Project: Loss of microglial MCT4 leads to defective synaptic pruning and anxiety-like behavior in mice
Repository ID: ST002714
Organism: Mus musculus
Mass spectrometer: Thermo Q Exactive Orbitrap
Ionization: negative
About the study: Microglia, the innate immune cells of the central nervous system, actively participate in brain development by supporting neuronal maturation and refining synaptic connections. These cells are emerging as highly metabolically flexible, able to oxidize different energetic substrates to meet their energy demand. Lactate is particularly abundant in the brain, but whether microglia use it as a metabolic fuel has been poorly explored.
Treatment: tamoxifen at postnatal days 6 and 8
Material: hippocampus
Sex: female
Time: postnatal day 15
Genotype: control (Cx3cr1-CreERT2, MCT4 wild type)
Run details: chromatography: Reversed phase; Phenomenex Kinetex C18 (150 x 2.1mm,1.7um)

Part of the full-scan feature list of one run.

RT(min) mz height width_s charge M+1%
0.95 187.108 6.4e3 6 - -
0.95 171.005 5.7e3 35 - -
0.95 96.965 4.2e3 7 - -
0.96 403.006 4.7e3 4 - -
0.97 289.055 3.5e4 4 - -
0.97 305.029 3.4e4 4 - -
0.97 351.034 2.9e4 6 - -
0.97 335.060 2.9e4 4 - -
0.97 365.050 1.9e4 4 - -
0.97 268.070 1.5e4 3 - -
0.97 345.022 1.0e4 10 - -
0.97 351.055 9.8e3 3 - -
0.97 349.076 7.1e3 4 - -
0.97 156.004 3.8e3 15 - -
0.97 323.028 8.8e3 11 - -
0.98 282.084 6.1e4 2 - -
0.98 227.067 2.8e4 4 - -
0.98 342.087 1.5e4 7 - -
0.98 154.974 7.5e3 36 - -
0.98 273.072 7.3e3 5 - -
0.98 128.045 5.5e3 34 - -
0.98 254.015 4.6e3 4 - -
0.98 287.088 4.6e3 8 - -
0.98 244.982 4.2e3 5 - -
0.98 242.922 3.7e3 4 - -
0.99 100.998 8.3e4 2 - -
0.99 134.046 5.7e4 12 - -
0.99 72.991 2.7e4 52 - -
0.99 96.008 2.0e4 54 - -
0.99 158.892 1.3e4 42 - -
0.99 90.008 1.2e4 4 - -
0.99 97.003 1.2e4 33 - -
0.99 66.008 9.4e3 43 - -
0.99 152.045 9.3e3 10 - -
0.99 120.019 8.9e3 34 - -
0.99 241.059 5.6e3 20 - -
1.00 159.893 2.4e4 44 - -
1.00 348.043 7.3e3 26 - -
1.00 338.066 6.3e3 10 - -
1.00 276.874 4.3e3 3 - -
1.00 74.960 4.2e3 14 - -
1.00 172.894 4.1e3 9 - -
1.00 217.988 3.9e3 6 - -
1.01 120.055 2.1e4 60 - -
1.01 164.045 1.0e4 40 - -
1.01 166.983 8.6e3 51 - -
1.01 94.976 5.3e3 47 - -
1.01 162.066 5.3e3 30 - -
1.01 237.988 4.8e3 7 - -
1.01 184.967 4.3e3 13 - -
1.01 173.015 3.7e3 7 - -
1.01 187.918 3.2e3 3 - -
1.02 98.970 1.7e4 31 - -
1.02 130.040 1.5e4 48 - -
1.02 169.061 1.3e4 55 - -
1.02 155.045 1.1e4 53 - -
1.02 111.055 6.9e3 35 - -
1.02 229.998 5.9e3 34 - -
1.02 185.081 4.3e3 7 - -
1.02 196.022 4.2e3 3 - -
1.03 383.114 9.6e3 3 - -
1.03 132.899 7.8e3 32 - -
1.04 139.050 1.5e4 55 - -
1.04 163.061 7.3e3 40 - -
1.04 248.032 4.3e3 2 - -
1.04 93.027 3.8e3 22 - -
1.04 166.061 9.9e3 33 - -
1.04 151.050 6.5e3 36 - -
1.04 84.020 5.2e3 48 - -
1.05 148.050 1.9e4 48 - -
1.05 138.979 1.3e4 37 - -
1.05 150.066 1.2e4 43 - -
1.05 69.016 7.8e3 52 - -
1.05 96.983 7.4e3 37 - -
1.05 131.035 7.2e3 21 - -
1.05 149.046 7.0e3 28 - -
1.05 79.029 6.8e3 35 - -
1.05 126.018 5.9e3 47 - -
1.05 151.061 4.8e3 5 - -
1.05 116.024 4.4e3 13 - -
1.05 92.032 4.0e3 8 - -
1.06 178.061 7.3e3 30 - -
1.06 199.133 3.3e3 5 - -
1.06 94.039 3.2e3 9 - -
1.07 141.029 9.6e3 41 - -
1.07 135.055 6.2e3 28 - -
1.07 175.061 5.2e3 30 - -
1.07 161.045 4.9e3 22 - -
1.07 202.002 3.9e3 7 - -
1.07 159.066 3.3e3 4 - -
1.08 153.029 5.1e3 31 - -
1.08 158.958 4.0e3 8 - -
1.08 116.078 3.1e3 6 - -
1.09 134.972 4.6e4 48 - -
1.09 365.135 2.5e4 7 1 18
1.09 134.035 2.0e4 54 - -
1.09 119.024 9.3e3 33 - -
1.09 94.028 9.0e3 27 - -
1.09 146.035 5.7e3 35 - -
1.09 238.869 4.2e3 4 - -
1.09 111.044 3.7e3 4 - -
1.09 110.984 3.2e3 4 - -
1.09 92.024 7.9e4 53 - -
1.09 95.023 5.4e4 55 - -
1.09 122.034 4.3e4 49 - -
1.09 136.890 4.2e4 43 - -
1.09 69.008 3.9e4 53 - -
1.09 76.968 3.6e4 49 - -
1.09 121.039 3.3e4 20 - -
1.09 195.905 3.0e4 34 - -
1.09 110.034 2.8e4 53 - -
1.09 154.946 2.3e4 49 - -
1.09 101.034 2.1e4 54 - -
1.09 140.045 1.8e4 45 - -
1.09 98.034 1.7e4 53 - -
1.09 164.894 1.4e4 41 - -
1.09 123.018 1.2e4 39 - -
1.09 152.045 1.2e4 30 - -
1.09 152.926 1.0e4 34 - -
1.09 173.956 9.2e3 49 - -
1.09 226.927 8.9e3 33 - -
1.09 104.024 7.3e3 37 - -
1.09 150.030 6.7e3 27 - -
1.09 198.896 6.0e3 20 - -
1.09 133.039 5.8e3 39 - -
1.09 157.050 5.3e3 10 - -
1.09 160.050 5.0e3 9 - -
1.09 199.892 4.6e3 28 - -
1.09 254.015 4.4e3 5 - -
1.09 180.972 3.3e3 7 - -
1.09 318.929 3.2e3 5 - -
1.09 138.909 3.2e3 7 - -
1.10 91.029 6.4e4 55 - -
1.10 136.050 3.7e4 47 - -
1.10 126.029 1.1e4 44 - -
1.10 129.018 1.1e4 9 - -
1.10 156.920 1.0e4 47 - -
1.10 65.997 1.0e4 43 - -
1.10 73.039 9.1e3 46 - -
1.10 127.013 7.0e3 34 - -
1.10 196.894 6.6e3 30 - -
1.10 76.002 5.5e3 48 - -
1.10 112.002 5.1e3 45 - -
1.10 230.904 4.6e3 28 - -
1.10 67.029 4.6e3 47 - -
1.10 114.029 4.5e3 15 - -
1.11 145.051 6.7e3 23 - -
1.11 182.056 3.8e3 15 - -
1.12 96.976 2.3e4 49 - -
1.12 88.002 1.1e4 53 - -
1.12 122.974 4.1e3 7 - -
1.13 100.998 5.3e4 5 - -
1.13 107.024 4.5e4 49 - -
1.13 84.007 3.7e4 54 - -
1.13 108.019 2.9e4 49 - -
1.13 93.008 1.4e4 27 - -
1.13 138.066 1.1e4 41 - -
1.13 99.990 9.8e3 6 - -
1.13 94.003 7.8e3 28 - -
1.13 109.003 5.7e3 22 - -
1.13 170.056 4.5e3 13 - -
1.13 201.112 4.5e3 6 - -
1.13 134.895 3.5e3 7 - -
1.13 186.112 3.1e3 4 - -
1.14 125.034 3.4e4 53 - -
1.14 100.002 1.9e4 55 - -
1.14 116.034 1.8e4 54 - -
1.14 84.019 9.8e3 49 - -
1.14 110.023 8.9e3 55 - -
1.14 240.943 7.8e3 21 - -
1.14 81.044 7.0e3 48 - -
1.14 185.081 4.3e3 3 - -
1.15 82.028 6.9e4 67 - -
1.15 96.959 6.8e4 36 - -
1.15 113.034 6.4e4 49 - -
1.15 103.002 2.2e4 37 - -
1.15 132.922 1.5e4 49 - -
1.15 129.029 1.4e4 53 - -
1.15 90.018 1.1e4 49 - -
1.15 143.045 1.1e4 53 - -
1.15 108.055 6.0e3 21 - -
1.16 99.018 8.7e4 57 - -
1.16 85.003 5.4e4 52 - -
1.16 95.979 3.7e4 50 - -
1.16 96.975 1.5e4 40 - -
1.16 112.039 1.1e4 64 - -
1.16 135.019 6.7e3 39 - -
1.16 83.000 3.6e3 7 - -
1.16 151.039 3.5e3 5 - -
1.16 226.948 3.3e3 4 - -
1.16 174.946 2.4e4 37 - -
1.16 137.890 6.3e3 31 - -
1.16 168.988 4.1e3 21 - -
1.16 270.942 4.0e3 7 - -
1.16 217.988 3.2e3 5 - -
1.17 172.957 8.4e4 49 - -
1.17 196.900 1.2e4 30 - -
1.17 138.029 1.0e4 42 - -
1.17 363.034 5.6e3 31 - -
1.17 238.870 4.6e3 4 - -
